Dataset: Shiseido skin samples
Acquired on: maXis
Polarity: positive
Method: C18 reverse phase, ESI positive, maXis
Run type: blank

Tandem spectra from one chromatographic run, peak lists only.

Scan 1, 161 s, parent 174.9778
[125.0021 (33) 130.0357 (22) 138.9605 (44) 147.9902 (33) 156.9740 (100)]

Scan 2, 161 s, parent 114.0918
[113.0672 (18) 114.0914 (100) 114.1694 (9)]

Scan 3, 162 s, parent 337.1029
[179.0008 (11) 239.2365 (17) 248.9437 (17) 253.1068 (9) 269.1135 (15) 277.0133 (14) 300.9135 (22) 319.2707 (10) 321.0177 (14) 335.1815 (12) 337.1042 (100)]

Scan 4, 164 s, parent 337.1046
[206.9303 (11) 272.8788 (17) 311.7246 (3) 311.8603 (4) 324.9679 (13) 337.1035 (100)]

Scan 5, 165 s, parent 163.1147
[104.0523 (20) 125.9850 (4) 127.0953 (22) 140.0574 (22) 143.9993 (32) 145.1042 (31) 163.1167 (100)]

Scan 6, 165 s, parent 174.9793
[99.0416 (99) 120.9507 (88) 123.0848 (75) 155.9809 (65) 156.9706 (100) 162.0542 (76)]

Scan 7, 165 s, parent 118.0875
[105.5150 (35) 118.0857 (100)]

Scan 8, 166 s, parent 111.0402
[87.0038 (8) 96.0085 (37) 97.0287 (100)]

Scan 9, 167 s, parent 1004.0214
[352.9087 (10) 397.1518 (10) 407.1777 (7) 412.9606 (9) 440.7344 (16) 449.2319 (10) 694.9025 (15) 774.6691 (9) 805.6773 (12) 858.8533 (10) 943.7704 (7) 943.9310 (9) 943.9937 (100) 944.9740 (17)]

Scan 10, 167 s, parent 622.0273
[208.9633 (10) 226.9335 (10) 245.9318 (8) 275.0372 (10) 330.9735 (7) 337.9030 (8) 413.2586 (7) 437.8426 (7) 447.8914 (10) 455.1082 (7) 477.9904 (23) 493.8364 (9) 504.9106 (9) 622.0304 (100)]

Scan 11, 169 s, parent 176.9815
[116.0526 (46) 133.0672 (27) 133.9809 (38) 133.9988 (24) 134.9967 (44) 158.0020 (69) 169.0474 (30) 176.9800 (100)]

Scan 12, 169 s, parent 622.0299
[228.9167 (9) 229.9171 (12) 250.9142 (12) 269.9313 (10) 331.9538 (22) 333.9559 (10) 368.8734 (16) 381.3296 (14) 429.3359 (9) 436.2890 (11) 530.8022 (12) 554.0477 (10) 566.8653 (11) 622.0352 (100)]

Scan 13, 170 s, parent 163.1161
[127.0893 (22) 133.9798 (27) 135.0814 (17) 144.0096 (16) 145.1032 (13) 160.0710 (24) 163.1152 (100)]

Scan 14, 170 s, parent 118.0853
[99.0033 (14) 100.9976 (31) 118.0881 (100)]

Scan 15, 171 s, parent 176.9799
[154.1855 (20) 158.0020 (16) 159.9511 (5) 167.0421 (23) 176.9829 (100)]

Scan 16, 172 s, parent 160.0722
[83.0476 (42) 84.9586 (43) 97.9711 (42) 120.9821 (45) 127.0731 (41) 131.9762 (35) 141.9588 (100) 142.1269 (38)]

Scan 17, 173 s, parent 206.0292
[105.0324 (51) 132.9029 (63) 134.9408 (78) 135.9487 (59) 141.0009 (68) 152.9480 (47) 167.0396 (67) 170.9606 (49) 172.9633 (48) 186.9637 (40) 188.9737 (100) 204.0543 (75)]

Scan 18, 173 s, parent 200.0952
[95.0850 (79) 139.0452 (81) 140.0044 (100) 151.0745 (72) 163.0772 (46) 164.1542 (37) 180.9427 (15)]

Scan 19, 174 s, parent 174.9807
[97.9903 (26) 130.0373 (34) 134.9812 (23) 138.9553 (6) 156.9559 (22) 156.9664 (27) 164.0548 (5) 174.9818 (100)]

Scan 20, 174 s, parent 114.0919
[96.9986 (16) 108.9613 (15) 114.0943 (100)]

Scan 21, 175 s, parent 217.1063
[93.0763 (6) 181.9833 (15) 182.1323 (17) 200.0199 (9) 217.1049 (100)]

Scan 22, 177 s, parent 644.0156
[227.0013 (74) 271.0948 (89) 340.9204 (73) 364.9459 (94) 464.8078 (77) 494.1314 (71) 502.9193 (72) 503.5047 (68) 508.3257 (100) 512.8302 (78) 567.3146 (83) 571.0533 (65) 604.9174 (75) 627.3306 (76)]

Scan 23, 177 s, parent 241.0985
[79.0572 (63) 138.9843 (53) 154.9948 (35) 172.9888 (100) 173.0091 (40) 205.0780 (30) 205.1599 (47) 207.1385 (70) 224.1676 (56) 224.1985 (8) 225.1662 (17) 230.0799 (13)]

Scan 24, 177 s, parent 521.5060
[177.0955 (28) 224.1546 (26) 297.9264 (26) 326.9158 (29) 369.4525 (38) 396.0141 (37) 406.9188 (26) 407.9905 (37) 461.8615 (25) 484.9865 (32) 486.7469 (32) 498.4991 (25) 498.9919 (29) 507.4937 (100)]

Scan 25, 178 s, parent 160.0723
[84.9624 (100) 95.0178 (81) 97.0470 (76) 113.0334 (49)]

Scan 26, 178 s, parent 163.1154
[84.9585 (77) 100.0260 (31) 101.0652 (3) 137.0568 (60) 139.8239 (5) 143.9470 (25) 143.9994 (23) 144.1334 (16) 145.1030 (20) 146.1069 (24) 163.1157 (100)]

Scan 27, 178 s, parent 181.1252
[126.9731 (31) 127.0933 (100) 136.0977 (55) 139.0755 (50) 161.0940 (48) 163.1144 (47) 164.1124 (47)]

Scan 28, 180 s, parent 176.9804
[150.0651 (32) 158.0046 (22) 158.9736 (21) 165.0449 (10) 167.0344 (30) 176.9822 (100)]

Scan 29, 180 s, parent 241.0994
[154.9878 (39) 167.9950 (31) 172.9923 (23) 174.9939 (32) 218.9339 (3) 219.1306 (26) 223.0837 (16) 241.1005 (100)]

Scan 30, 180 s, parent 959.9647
[396.8145 (19) 471.0039 (15) 540.0603 (9) 551.1470 (11) 622.7361 (13) 678.8111 (15) 737.8010 (24) 739.0322 (11) 766.6923 (26) 789.4642 (21) 921.9789 (9) 924.7722 (14) 958.0117 (13) 959.9673 (100)]
